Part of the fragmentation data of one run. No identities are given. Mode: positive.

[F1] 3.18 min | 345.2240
110.061 (100), 223.154 (77), 178.131 (75), 251.146 (53), 111.060 (22), 229.155 (14), 224.162 (11), 70.048 (11), 195.080 (10), 143.082 (10), 191.085 (10), 252.147 (10), 218.133 (9), 160.099 (8), 179.136 (8), 234.119 (8), 291.216 (8), 155.089 (8)

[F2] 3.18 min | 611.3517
245.110 (100), 169.126 (32), 195.109 (30), 296.198 (30), 583.330 (28), 209.087 (22), 203.093 (19), 212.106 (19), 395.261 (19), 163.024 (18), 314.187 (18), 372.678 (18), 110.055 (17), 177.094 (16), 330.159 (16), 375.230 (16), 201.127 (16), 246.111 (16)

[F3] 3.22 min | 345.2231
110.062 (100), 251.149 (29), 223.154 (28), 178.130 (17), 70.047 (15), 229.152 (14), 195.045 (12), 252.145 (12), 86.084 (11), 222.124 (10), 278.723 (10), 338.176 (10), 97.023 (9), 129.091 (9), 183.144 (8), 246.162 (8), 174.146 (8), 195.151 (8)

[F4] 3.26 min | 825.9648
344.185 (100), 583.337 (41), 227.103 (39), 331.167 (21), 472.298 (21), 229.125 (20), 197.122 (19), 230.118 (18), 296.196 (18), 332.159 (17), 345.193 (16), 326.183 (14), 217.129 (14), 358.203 (13), 455.274 (12), 427.275 (12), 245.117 (11), 708.949 (11)

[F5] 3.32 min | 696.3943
245.112 (100), 200.138 (65), 246.119 (28), 195.107 (27), 169.131 (20), 342.188 (20), 638.354 (19), 486.272 (17), 584.355 (17), 537.354 (16), 115.039 (15), 453.238 (14), 583.327 (13), 215.112 (13), 233.164 (13), 411.245 (13), 180.093 (13), 171.149 (12)

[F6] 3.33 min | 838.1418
245.115 (100), 246.120 (25), 583.320 (24), 340.169 (22), 453.240 (16), 226.118 (15), 342.180 (12), 195.109 (11), 584.321 (10), 356.156 (10), 425.245 (9), 556.340 (8), 653.358 (7), 409.239 (7), 601.660 (7), 197.127 (6), 408.254 (6), 427.273 (6)

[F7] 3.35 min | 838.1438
245.112 (100), 340.160 (19), 583.318 (15), 226.116 (14), 246.114 (12), 453.244 (12), 455.266 (10), 209.089 (9), 584.328 (8), 342.184 (8), 427.273 (8), 653.360 (8), 472.293 (8), 120.075 (8), 197.125 (8), 195.113 (7), 296.202 (7), 638.353 (7)

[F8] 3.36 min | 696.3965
245.113 (100), 200.135 (61), 455.267 (40), 229.153 (34), 583.328 (27), 342.184 (24), 638.340 (23), 426.270 (22), 195.103 (20), 343.187 (19), 356.155 (19), 514.741 (18), 201.143 (18), 246.109 (18), 296.196 (17), 308.194 (16), 319.681 (16), 345.707 (15)

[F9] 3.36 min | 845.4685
245.110 (100), 340.163 (58), 296.190 (32), 425.246 (28), 246.110 (27), 583.331 (27), 653.355 (23), 169.132 (23), 455.273 (20), 308.192 (19), 453.247 (19), 546.809 (18), 182.083 (17), 342.176 (16), 314.189 (16), 395.266 (15), 635.337 (15), 173.124 (15)

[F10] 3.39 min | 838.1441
245.113 (100), 340.159 (25), 342.184 (22), 583.330 (16), 173.121 (16), 455.261 (15), 246.118 (15), 453.242 (15), 198.128 (14), 197.130 (14), 296.194 (11), 621.344 (11), 425.249 (10), 454.254 (9), 620.338 (9), 101.059 (9), 357.178 (9), 226.117 (8)

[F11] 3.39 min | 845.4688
245.108 (100), 340.158 (28), 173.130 (14), 409.216 (11), 263.133 (10), 148.058 (10), 277.978 (10), 439.224 (10), 455.250 (10), 453.240 (10), 226.114 (9), 358.191 (9), 550.287 (9), 583.317 (9), 268.213 (9), 229.161 (9), 298.195 (9), 337.121 (9)

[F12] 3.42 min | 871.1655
344.180 (100), 342.182 (37), 583.322 (36), 340.163 (36), 227.102 (31), 345.189 (26), 453.246 (25), 229.119 (18), 226.121 (15), 455.264 (14), 199.104 (13), 197.128 (13), 173.121 (13), 653.366 (13), 427.278 (12), 584.330 (12), 217.131 (11), 358.208 (11)

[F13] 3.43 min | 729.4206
200.138 (100), 227.103 (83), 344.181 (77), 229.117 (54), 583.317 (54), 359.212 (25), 345.176 (24), 183.116 (23), 620.340 (23), 228.134 (22), 72.066 (21), 247.119 (21), 314.184 (20), 217.133 (19), 455.263 (18), 519.296 (18), 473.284 (17), 120.074 (17)

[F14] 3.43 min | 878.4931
344.184 (100), 227.101 (86), 340.162 (57), 199.108 (57), 296.194 (41), 453.242 (27), 475.241 (26), 583.319 (25), 425.249 (23), 169.125 (23), 345.181 (22), 226.117 (20), 454.250 (19), 342.178 (18), 312.172 (17), 173.127 (17), 472.288 (17), 537.303 (17)

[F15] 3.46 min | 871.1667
344.183 (100), 227.100 (50), 583.330 (40), 340.164 (33), 455.268 (25), 453.248 (23), 653.359 (22), 537.299 (20), 197.123 (19), 229.122 (18), 342.179 (18), 226.117 (16), 199.105 (16), 427.273 (14), 173.121 (14), 454.231 (13), 428.260 (13), 584.329 (13)

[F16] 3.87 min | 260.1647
159.059 (100), 172.069 (59), 175.059 (59), 162.048 (58), 188.063 (38), 186.086 (36), 158.057 (25), 184.071 (20), 173.071 (20), 198.088 (19), 160.064 (17), 183.062 (14), 176.062 (14), 130.056 (13), 185.080 (10), 147.059 (10), 187.080 (10), 258.152 (10)

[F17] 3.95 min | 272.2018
270.183 (100), 184.074 (75), 159.064 (66), 137.129 (39), 153.103 (38), 172.072 (37), 162.040 (35), 186.087 (30), 176.061 (27), 241.115 (25), 144.040 (25), 160.067 (22), 187.097 (22), 185.077 (20), 157.104 (18), 198.083 (18)

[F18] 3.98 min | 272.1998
272.200 (100), 270.181 (61), 184.071 (31), 134.078 (16), 159.063 (15), 160.066 (13), 168.076 (11), 186.087 (11), 156.075 (9), 198.083 (8), 202.104 (8), 243.068 (8), 155.058 (7), 172.071 (7), 185.087 (6)

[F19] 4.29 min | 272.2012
272.200 (100), 159.063 (55), 270.184 (46), 184.072 (37), 172.069 (22), 185.078 (16), 186.088 (9), 144.037 (6), 162.051 (5), 175.061 (5), 173.082 (4), 198.090 (4), 228.130 (4), 168.079 (4), 189.078 (3), 119.910 (3), 160.072 (2)

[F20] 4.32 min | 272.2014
272.201 (100), 159.062 (55), 270.186 (41), 184.071 (31), 172.072 (21), 185.078 (15), 198.081 (7), 186.083 (7), 168.077 (6), 173.077 (4), 158.057 (4), 183.065 (3), 187.084 (3), 222.076 (3), 160.069 (3), 175.057 (3), 215.131 (2), 268.168 (2)

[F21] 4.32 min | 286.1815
286.181 (100), 198.092 (71), 159.064 (69), 184.070 (61), 172.069 (29), 162.049 (29), 175.057 (28), 199.089 (24), 176.063 (22), 183.060 (15), 284.205 (14), 188.060 (12), 202.086 (11), 155.054 (10), 161.963 (9), 186.068 (9), 196.076 (9), 158.057 (9)

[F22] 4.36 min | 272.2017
272.201 (100), 159.063 (44), 270.185 (35), 184.070 (32), 172.071 (28), 185.079 (23), 186.086 (8), 168.077 (7), 160.066 (6), 198.089 (4), 173.075 (4), 145.047 (3), 174.945 (2), 199.097 (2)

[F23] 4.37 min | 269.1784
184.071 (100), 185.078 (73), 159.060 (54), 172.069 (32), 186.087 (25), 168.076 (19), 198.088 (7), 116.039 (6), 160.070 (5), 169.077 (5), 211.092 (5), 242.185 (5), 170.057 (4), 199.098 (4)

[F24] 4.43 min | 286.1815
286.180 (100), 184.071 (49), 159.062 (44), 198.088 (43), 183.065 (16), 175.057 (14), 158.053 (14), 172.072 (12), 186.078 (11), 146.054 (11), 185.077 (10), 162.050 (10), 226.118 (9), 156.075 (8), 240.138 (7), 212.110 (6), 199.092 (6), 174.051 (5)

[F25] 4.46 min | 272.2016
272.200 (100), 270.183 (34), 184.071 (32), 159.063 (32), 172.069 (23), 185.078 (19), 168.075 (8), 175.058 (6), 186.083 (5), 173.075 (5), 160.065 (4), 158.054 (4), 198.086 (2), 183.064 (2), 242.154 (2), 146.055 (2), 258.131 (2), 187.080 (2)

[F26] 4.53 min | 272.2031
272.201 (100), 159.063 (37), 172.071 (17), 184.072 (13), 270.184 (12), 185.077 (6), 160.067 (5), 173.076 (3), 186.085 (2), 168.075 (2)

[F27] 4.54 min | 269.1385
159.062 (100), 184.071 (66), 185.079 (48), 172.071 (39), 186.086 (20), 168.077 (9), 173.080 (7), 198.088 (6), 200.093 (5)

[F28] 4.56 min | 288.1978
288.196 (100), 159.062 (43), 186.085 (14), 162.050 (13), 172.070 (10), 160.065 (5), 175.058 (4), 286.182 (4), 176.068 (3), 158.053 (3), 200.102 (2), 173.078 (2), 270.184 (2)

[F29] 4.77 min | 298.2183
298.217 (100), 159.063 (37), 172.071 (25), 184.075 (14), 198.085 (10), 186.094 (9), 183.088 (7), 296.206 (7), 173.075 (7), 210.092 (7), 242.154 (5), 175.055 (5), 185.069 (5), 174.045 (4), 176.069 (4), 132.070 (4), 180.135 (4), 213.106 (4)

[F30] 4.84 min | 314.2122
314.211 (100), 172.092 (16), 211.092 (13), 312.227 (12), 287.171 (10), 189.071 (10), 145.051 (9), 296.337 (9), 207.028 (9), 210.102 (8), 175.062 (8), 282.181 (8), 174.054 (8), 188.068 (8), 146.048 (7), 170.065 (7), 176.069 (7), 184.071 (7)

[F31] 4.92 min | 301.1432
299.211 (100), 172.068 (95), 159.064 (87), 298.216 (78), 185.073 (36), 186.078 (26), 184.066 (26), 160.058 (25), 212.112 (23), 92.046 (21), 187.088 (17), 277.001 (17), 147.059 (14), 200.070 (14), 203.102 (14), 219.141 (14), 214.084 (13), 228.130 (13)

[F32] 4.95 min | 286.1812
286.181 (100), 186.051 (74), 175.056 (51), 188.064 (18), 200.068 (11), 174.052 (10), 146.053 (9), 147.059 (9), 187.057 (8), 115.046 (4), 176.058 (3)

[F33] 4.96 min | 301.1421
159.062 (100), 299.216 (66), 172.070 (53), 298.215 (50), 185.078 (25), 200.071 (25), 184.070 (19), 158.980 (18), 199.098 (18), 191.977 (16), 214.114 (16), 213.069 (15), 217.926 (15), 160.065 (15), 173.071 (14), 146.056 (13), 212.112 (13), 145.048 (12)

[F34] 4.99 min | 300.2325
300.230 (100), 298.214 (89), 172.071 (27), 185.077 (26), 184.069 (17), 159.064 (17), 186.083 (10), 298.355 (5), 274.978 (5), 189.073 (4), 200.070 (4), 198.080 (4), 173.075 (4), 187.087 (4)

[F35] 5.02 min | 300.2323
300.230 (100), 298.214 (52), 184.071 (26), 172.069 (10), 185.079 (10), 159.056 (8), 144.044 (5), 213.097 (5), 155.065 (5), 284.886 (5), 160.070 (5), 187.085 (4), 254.153 (4), 202.107 (4), 214.113 (4), 186.087 (4), 256.139 (3), 268.172 (3)

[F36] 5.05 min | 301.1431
159.063 (100), 299.217 (90), 298.219 (79), 172.070 (66), 160.060 (55), 183.056 (30), 184.075 (26), 186.073 (25), 143.059 (25), 174.058 (24), 201.109 (22), 196.070 (21), 173.076 (20), 166.074 (20), 185.080 (18), 228.130 (18), 176.069 (17)

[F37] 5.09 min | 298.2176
298.215 (100), 159.061 (42), 184.071 (40), 172.070 (28), 185.079 (22), 186.087 (18), 168.078 (13), 198.081 (5), 183.064 (4), 160.071 (3), 173.083 (3), 175.055 (3), 201.018 (3), 120.035 (3), 199.089 (2), 200.097 (2), 122.076 (2), 242.154 (2)

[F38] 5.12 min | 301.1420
159.062 (100), 172.073 (97), 184.077 (43), 168.076 (42), 299.222 (42), 298.210 (39), 186.081 (32), 130.050 (28), 90.020 (27), 134.085 (26), 154.931 (25), 175.069 (21), 120.028 (19), 173.076 (19), 185.080 (18), 145.048 (18), 268.109 (18), 160.065 (17)

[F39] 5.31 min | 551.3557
551.352 (100), 379.166 (24), 331.167 (9), 465.246 (7), 82.051 (6), 288.187 (5), 276.190 (5), 301.137 (5), 104.972 (5), 318.166 (5), 380.104 (5), 545.840 (4), 283.188 (4), 189.134 (4), 259.116 (4), 274.218 (4), 337.144 (4), 425.217 (4)

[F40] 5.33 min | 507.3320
507.329 (100), 153.122 (76), 171.132 (53), 199.088 (11), 172.135 (10), 97.054 (9), 136.111 (8), 71.031 (8), 155.057 (8), 135.108 (7), 81.049 (7), 259.105 (7), 315.137 (7), 505.336 (6), 111.104 (5), 200.102 (5), 173.137 (5), 239.089 (5)

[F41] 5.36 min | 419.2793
419.277 (100), 289.007 (33), 307.022 (21), 187.979 (12), 183.142 (10), 143.090 (10), 316.203 (10), 310.999 (9), 193.055 (8), 292.997 (8), 273.996 (8), 280.940 (8), 300.004 (8), 173.961 (7), 290.004 (7), 288.004 (7), 298.306 (7), 250.962 (6)

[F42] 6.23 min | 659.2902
659.284 (100), 127.028 (13), 264.925 (9), 325.255 (9), 327.051 (9), 402.143 (8), 454.435 (8), 337.028 (8), 372.174 (8), 527.195 (8), 657.470 (5)

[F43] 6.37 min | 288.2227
288.222 (100), 272.199 (35), 286.177 (32), 273.212 (18), 186.053 (14), 175.060 (14), 176.062 (10), 258.187 (7), 146.052 (6), 200.098 (5), 245.180 (5), 242.145 (5), 230.148 (5), 274.207 (4), 147.059 (4), 189.082 (3), 202.086 (3), 215.093 (3)

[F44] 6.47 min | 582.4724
368.351 (100), 123.107 (16), 311.295 (13), 283.264 (11), 369.354 (11), 327.223 (10), 430.293 (9), 312.316 (8), 250.145 (7), 109.087 (7), 370.344 (6), 387.252 (6), 582.473 (6), 328.228 (6), 394.382 (6), 102.079 (5), 159.108 (5), 437.409 (5)

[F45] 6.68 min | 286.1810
186.053 (100), 175.058 (50), 174.052 (16), 200.059 (15), 159.060 (13), 176.063 (12), 202.077 (12), 284.284 (11), 147.055 (10), 173.071 (9)

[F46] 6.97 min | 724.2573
685.438 (100), 686.437 (28), 683.231 (17), 684.234 (7), 685.231 (5)

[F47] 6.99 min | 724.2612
685.438 (100), 686.440 (26), 683.234 (12), 685.236 (6), 684.234 (5), 607.390 (4)

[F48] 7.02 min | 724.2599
685.440 (100), 686.445 (28), 683.234 (11)

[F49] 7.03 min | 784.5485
122.088 (100), 123.091 (33), 413.267 (22), 391.290 (18), 607.371 (13), 393.295 (12), 394.297 (10), 551.319 (10), 495.256 (8), 124.086 (7), 552.333 (7), 679.613 (6), 414.282 (6), 663.433 (5)

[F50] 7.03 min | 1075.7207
685.438 (100), 413.271 (75), 686.444 (48), 414.273 (27), 687.444 (11), 415.280 (5), 301.147 (5)

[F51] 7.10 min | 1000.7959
663.448 (100), 551.321 (81), 607.387 (72), 495.264 (63), 664.455 (48), 496.269 (30), 608.391 (29), 552.323 (18), 439.201 (11), 665.459 (10), 338.340 (8), 609.395 (7), 363.168 (6), 497.271 (5), 553.331 (5), 490.307 (4)

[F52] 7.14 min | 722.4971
685.436 (100), 495.260 (26), 607.390 (21), 551.324 (18), 686.438 (17), 439.203 (12), 440.210 (12), 496.270 (11), 608.398 (10), 553.326 (8), 383.128 (6), 663.453 (6), 552.332 (5), 497.271 (4)

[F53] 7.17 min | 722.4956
685.434 (100), 551.321 (29), 495.262 (18), 686.443 (16), 439.199 (15), 607.383 (9), 663.443 (8), 383.139 (7), 552.331 (7), 496.264 (6), 608.392 (6), 440.207 (5), 385.246 (4)

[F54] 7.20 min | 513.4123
513.414 (100), 143.008 (12), 213.163 (5), 511.421 (5), 256.119 (4), 453.227 (4), 282.064 (4), 510.428 (3)

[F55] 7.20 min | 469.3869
469.385 (100), 172.107 (15), 425.323 (6), 133.098 (4), 368.372 (4)

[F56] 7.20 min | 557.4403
557.435 (100), 383.299 (17), 215.140 (10), 513.398 (8), 554.888 (8), 540.449 (7)

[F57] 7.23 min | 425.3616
425.360 (100), 423.328 (11), 311.179 (5), 283.253 (2)

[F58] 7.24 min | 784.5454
122.088 (100), 123.085 (18), 495.257 (13), 192.171 (10), 663.459 (9), 608.384 (8), 454.286 (8), 728.514 (8), 124.081 (7), 714.458 (6), 607.394 (6), 686.456 (5)

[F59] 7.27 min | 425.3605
423.325 (100), 425.358 (24), 407.306 (9), 393.287 (4)

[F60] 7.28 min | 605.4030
605.405 (100), 225.073 (54), 545.383 (25), 226.077 (21), 207.067 (15), 433.255 (11), 189.051 (11), 265.060 (10), 299.158 (10), 493.274 (10), 490.303 (9), 546.377 (9), 116.149 (9), 315.184 (8), 495.267 (7), 537.411 (7), 321.136 (7), 494.268 (7)

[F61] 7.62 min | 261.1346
175.062 (100), 147.057 (72), 188.064 (53), 159.058 (26), 189.069 (23), 186.085 (20)

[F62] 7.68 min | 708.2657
667.239 (100), 669.227 (43), 383.082 (26), 651.206 (26), 668.239 (21), 317.047 (13), 670.226 (11), 299.027 (10), 114.083 (10), 686.248 (9), 223.141 (9), 417.140 (8), 333.053 (7), 662.468 (7), 685.254 (7), 343.064 (7), 687.258 (7), 399.100 (7)

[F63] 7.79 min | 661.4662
661.467 (100), 225.069 (25), 489.323 (22), 549.337 (16), 601.441 (8), 659.515 (7), 207.065 (7), 161.052 (6), 162.057 (6), 179.068 (6), 378.200 (6), 389.073 (6), 527.254 (5), 658.487 (3)

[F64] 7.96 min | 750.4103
709.379 (100), 711.376 (58), 710.379 (46), 712.380 (26), 164.140 (10), 693.340 (10), 317.076 (7), 695.358 (7), 243.933 (6), 694.338 (6), 219.094 (6), 405.999 (5), 150.104 (5), 445.268 (5), 655.294 (5), 472.145 (5), 253.087 (4)

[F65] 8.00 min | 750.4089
709.379 (100), 710.378 (52), 711.382 (40), 693.359 (14), 712.374 (9), 281.089 (5), 164.140 (5), 383.185 (5), 161.096 (5), 615.517 (5), 165.154 (4), 656.299 (4), 162.117 (4), 553.506 (4)

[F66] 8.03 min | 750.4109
709.384 (100), 710.385 (61), 711.384 (36), 693.338 (14), 712.385 (13), 695.360 (7), 317.042 (6), 161.100 (6), 331.132 (6), 371.190 (6), 387.201 (5), 373.133 (5), 617.520 (5), 581.227 (5), 165.146 (5), 251.083 (5), 388.243 (5), 473.148 (5)

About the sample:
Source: Pseudomonas aeruginosa
Mass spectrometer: microTOF LC
This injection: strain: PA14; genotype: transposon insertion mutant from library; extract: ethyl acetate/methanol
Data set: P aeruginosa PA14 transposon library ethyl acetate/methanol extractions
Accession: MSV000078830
